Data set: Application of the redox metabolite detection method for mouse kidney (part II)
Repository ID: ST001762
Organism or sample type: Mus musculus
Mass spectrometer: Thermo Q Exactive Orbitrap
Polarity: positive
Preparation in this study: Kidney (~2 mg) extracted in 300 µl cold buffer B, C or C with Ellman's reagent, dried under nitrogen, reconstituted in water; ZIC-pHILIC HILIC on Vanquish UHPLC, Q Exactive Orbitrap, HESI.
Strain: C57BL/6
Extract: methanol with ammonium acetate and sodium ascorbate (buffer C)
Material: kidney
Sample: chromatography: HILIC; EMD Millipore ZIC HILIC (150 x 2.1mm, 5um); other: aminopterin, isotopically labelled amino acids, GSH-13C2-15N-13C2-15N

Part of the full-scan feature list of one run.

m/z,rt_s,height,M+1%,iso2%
194.058,576,4.9e5,-,-
450.061,576,4.5e5,-,-
439.142,576,2.8e5,-,-
123.040,576,2.8e5,-,-
361.100,576,2.5e5,-,-
141.138,576,1.5e5,-,-
162.022,576,1.4e5,-,-
301.186,576,1.4e5,-,-
374.203,576,1.2e5,-,-
219.134,576,8.8e4,-,-
273.075,576,7.9e4,-,-
175.071,578,8.8e5,-,-
148.052,578,6.6e5,-,-
275.160,578,6.4e5,-,-
545.129,578,5.1e5,-,-
471.104,578,3.8e5,-,-
314.182,578,3.4e5,-,-
338.119,578,3.2e5,-,-
425.144,578,3.2e5,-,-
285.090,578,2.0e5,-,-
792.589,578,1.8e5,-,-
338.182,578,1.7e5,-,-
245.006,578,1.3e5,-,-
151.096,578,1.3e5,-,-
234.077,578,1.1e5,-,-
170.042,579,9.2e5,-,-
363.169,579,8.7e5,18,-
523.147,579,7.1e5,-,-
116.107,579,5.2e5,-,-
301.150,579,5.1e5,-,-
266.123,579,5.0e5,-,-
347.156,579,4.7e5,-,-
113.000,579,4.0e5,-,-
261.155,579,3.8e5,-,-
192.024,579,3.6e5,-,-
408.162,579,3.2e5,-,-
260.027,579,3.0e5,-,-
333.165,579,2.6e5,-,-
391.284,579,2.5e5,-,-
103.058,579,2.4e5,-,-
